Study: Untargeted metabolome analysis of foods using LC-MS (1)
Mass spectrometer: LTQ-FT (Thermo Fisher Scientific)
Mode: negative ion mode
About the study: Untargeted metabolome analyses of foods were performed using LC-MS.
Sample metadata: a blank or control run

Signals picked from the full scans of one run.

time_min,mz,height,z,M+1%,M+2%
100.43,389.273,1.6e3,-,-,-
100.43,705.426,1.3e3,-,-,-
100.43,1265.987,1.3e3,-,-,-
100.43,421.227,1.2e3,-,-,-
100.43,492.127,1.2e3,-,-,-
100.43,427.211,1.1e3,-,-,-
100.43,534.128,1.1e3,-,-,-
100.43,489.210,1.0e3,-,-,-
100.43,733.441,1.0e3,-,-,-
100.43,1165.993,1.0e3,-,-,-
100.43,790.492,8.7e2,-,-,-
100.43,994.941,7.9e2,-,-,-
100.43,453.235,7.2e2,-,-,-
100.43,517.243,7.0e2,-,-,-
100.43,330.980,6.2e2,-,-,-
100.47,470.243,1.5e3,-,-,-
100.47,1033.844,1.5e3,-,-,-
100.47,488.254,1.0e3,-,-,-
100.47,407.248,8.7e2,-,-,-
100.47,617.482,8.0e2,-,-,-
100.47,687.543,6.4e2,-,-,-
100.52,446.243,2.0e3,-,-,-
100.52,456.264,1.6e3,-,-,-
100.52,673.455,1.6e3,-,-,-
100.52,705.445,1.5e3,-,-,-
100.52,430.974,1.4e3,-,-,-
100.52,701.450,1.2e3,-,-,-
100.52,532.131,1.2e3,-,-,-
100.52,367.195,1.1e3,-,-,-
100.52,570.199,1.1e3,-,-,-
100.52,355.231,1.1e3,-,-,-
100.52,1365.984,1.0e3,-,-,-
100.52,633.514,8.7e2,-,-,-
100.52,691.430,7.1e2,-,-,-
100.56,489.193,2.0e3,-,-,-
100.56,502.214,1.7e3,-,-,-
100.56,469.230,1.7e3,-,-,-
100.56,482.427,1.5e3,-,-,-
100.56,661.509,1.3e3,-,-,-
100.56,468.232,1.3e3,-,-,-
100.56,507.223,1.2e3,-,-,-
100.56,439.274,1.1e3,-,-,-
100.56,449.382,7.5e2,-,-,-
100.56,443.262,7.4e2,-,-,-
100.61,1104.851,1.8e3,-,-,-
100.61,799.536,1.8e3,1,75,-
100.61,311.223,1.6e3,-,-,-
100.61,503.264,1.5e3,-,-,-
100.61,1034.846,1.5e3,-,-,-
100.61,574.328,1.5e3,-,-,-
100.61,960.969,1.3e3,-,-,-
100.61,303.200,1.3e3,-,-,-
100.61,424.274,1.1e3,-,-,-
100.61,387.221,1.1e3,-,-,-
100.61,457.318,9.9e2,-,-,-
100.61,520.090,9.7e2,-,-,-
100.61,490.130,8.8e2,-,-,-
100.61,725.532,8.2e2,-,-,-
100.61,701.486,6.1e2,-,-,-
100.65,331.249,2.0e3,-,-,-
100.65,459.201,1.5e3,-,-,-
100.65,400.255,1.4e3,-,-,-
100.65,719.424,1.3e3,-,-,-
100.65,432.245,1.2e3,-,-,-
100.65,789.446,1.1e3,-,-,-
100.65,719.461,1.1e3,-,-,-
100.65,461.313,1.0e3,-,-,-
100.65,438.253,9.8e2,-,-,-
100.65,701.541,9.6e2,-,-,-
100.65,734.460,9.2e2,-,-,-
100.65,337.133,8.4e2,-,-,-
100.65,355.195,8.3e2,-,-,-
100.65,751.414,7.3e2,-,-,-
100.65,465.271,7.3e2,-,-,-
100.65,453.359,7.0e2,-,-,-
100.70,552.416,1.4e3,-,-,-
100.70,394.581,1.4e3,-,-,-
100.70,523.218,1.4e3,-,-,-
100.70,507.204,1.3e3,-,-,-
100.70,1081.769,1.2e3,-,-,-
100.70,844.094,1.1e3,-,-,-
100.70,380.977,9.4e2,-,-,-
100.70,521.202,8.7e2,-,-,-
100.70,427.230,6.7e2,-,-,-
100.74,920.707,2.0e3,-,-,-
100.74,502.206,1.8e3,-,-,-
100.74,1194.930,1.6e3,-,-,-
100.74,340.240,1.4e3,-,-,-
100.74,747.492,1.3e3,-,-,-
100.74,687.434,1.1e3,-,-,-
100.74,481.230,9.8e2,-,-,-
100.74,440.188,9.2e2,-,-,-
100.74,514.241,8.5e2,-,-,-
100.79,493.225,1.4e3,-,-,-
100.79,357.211,1.3e3,-,-,-
100.79,496.351,1.2e3,-,-,-
100.79,471.183,1.0e3,-,-,-
100.79,313.165,9.9e2,-,-,-
100.79,467.375,9.8e2,-,-,-
100.79,347.244,9.4e2,-,-,-
100.79,583.297,8.0e2,-,-,-
100.79,505.263,7.6e2,-,-,-
100.79,303.218,7.3e2,-,-,-
100.83,375.258,2.0e3,-,-,-
100.83,419.266,1.2e3,-,-,-
100.83,721.494,9.9e2,-,-,-
100.83,422.266,9.0e2,-,-,-
100.83,565.610,7.2e2,-,-,-
100.87,341.216,1.1e3,-,-,-
100.87,327.218,1.0e3,-,-,-
100.87,341.252,9.9e2,-,-,-
100.87,449.313,8.5e2,-,-,-
100.87,767.500,8.0e2,-,-,-
100.87,598.319,7.6e2,-,-,-
100.92,678.553,1.8e3,-,-,-
100.92,552.447,1.7e3,-,-,-
100.92,920.724,1.6e3,-,-,-
100.92,377.201,9.0e2,-,-,-
100.92,411.349,8.3e2,-,-,-
100.96,1348.939,2.0e3,-,-,-
100.96,521.094,9.7e2,-,-,-
100.96,471.263,9.5e2,-,-,-
100.96,752.563,9.4e2,-,-,-
100.96,651.301,8.8e2,-,-,-
100.96,516.728,8.6e2,-,-,-
101.01,520.341,2.0e3,-,-,-
101.01,281.249,1.3e3,-,-,-
101.01,1109.869,1.1e3,-,-,-
101.01,515.264,9.8e2,-,-,-
101.01,677.486,9.7e2,-,-,-
101.05,687.543,1.1e3,-,-,-
101.05,279.164,1.1e3,-,-,-
101.05,239.238,1.0e3,-,-,-
101.05,409.333,9.9e2,-,-,-
101.05,527.075,9.5e2,-,-,-
101.05,773.521,9.0e2,-,-,-
101.05,782.455,7.6e2,-,-,-
101.05,644.538,7.5e2,-,-,-
101.05,640.507,6.3e2,-,-,-
101.10,502.207,1.8e3,-,-,-
101.10,368.290,1.3e3,-,-,-
101.10,487.251,1.2e3,-,-,-
101.10,453.253,1.2e3,-,-,-
101.10,691.502,1.1e3,-,-,-
101.10,409.271,1.0e3,-,-,-
101.10,283.228,9.9e2,-,-,-
101.10,787.499,9.3e2,-,-,-
101.10,816.440,8.7e2,-,-,-
101.10,534.129,8.5e2,-,-,-
101.10,676.967,8.5e2,-,-,-
101.10,281.070,7.4e2,-,-,-
101.10,765.502,7.0e2,-,-,-
101.14,412.238,2.0e3,-,-,-
101.14,503.210,1.8e3,-,-,-
101.14,788.443,1.4e3,-,-,-
101.14,720.446,1.1e3,-,-,-
101.14,251.072,9.6e2,-,-,-
101.14,550.974,9.1e2,-,-,-
101.14,493.303,7.6e2,-,-,-
101.14,517.472,7.1e2,-,-,-
101.19,742.534,1.1e3,-,-,-
101.19,475.251,9.1e2,-,-,-
101.19,361.224,7.2e2,-,-,-
101.23,329.252,1.2e3,-,-,-
101.23,757.524,1.1e3,-,-,-
101.23,301.266,7.5e2,-,-,-
101.23,958.410,7.1e2,-,-,-
101.28,345.229,1.2e3,-,-,-
101.28,432.245,9.9e2,-,-,-
101.28,448.541,9.6e2,-,-,-
101.32,520.341,2.1e3,-,-,-
101.32,343.231,1.7e3,-,-,-
101.32,368.296,1.1e3,-,-,-
101.32,769.479,9.9e2,-,-,-
101.32,715.502,9.5e2,-,-,-
101.32,780.462,8.9e2,-,-,-
101.32,518.965,8.2e2,-,-,-
101.32,539.396,8.1e2,-,-,-
101.37,502.216,1.8e3,-,-,-
101.37,476.218,1.2e3,-,-,-
101.37,734.534,9.5e2,-,-,-
101.37,1365.982,8.8e2,-,-,-
101.37,756.531,8.4e2,-,-,-
101.37,285.207,8.1e2,-,-,-
101.37,502.234,6.7e2,-,-,-
101.41,719.478,1.5e3,-,-,-
101.41,522.230,8.7e2,-,-,-
101.41,687.488,8.7e2,-,-,-
101.41,449.313,7.7e2,-,-,-
101.41,471.183,7.6e2,-,-,-
101.46,359.263,1.5e3,-,-,-
101.46,738.512,1.2e3,-,-,-
101.46,631.499,8.7e2,-,-,-
101.46,453.359,7.1e2,-,-,-
101.46,390.240,6.8e2,-,-,-
101.50,710.544,1.8e3,-,-,-
101.50,279.233,1.4e3,-,-,-
101.50,743.526,8.4e2,-,-,-
101.50,471.333,7.8e2,-,-,-
101.55,460.371,1.8e3,-,-,-
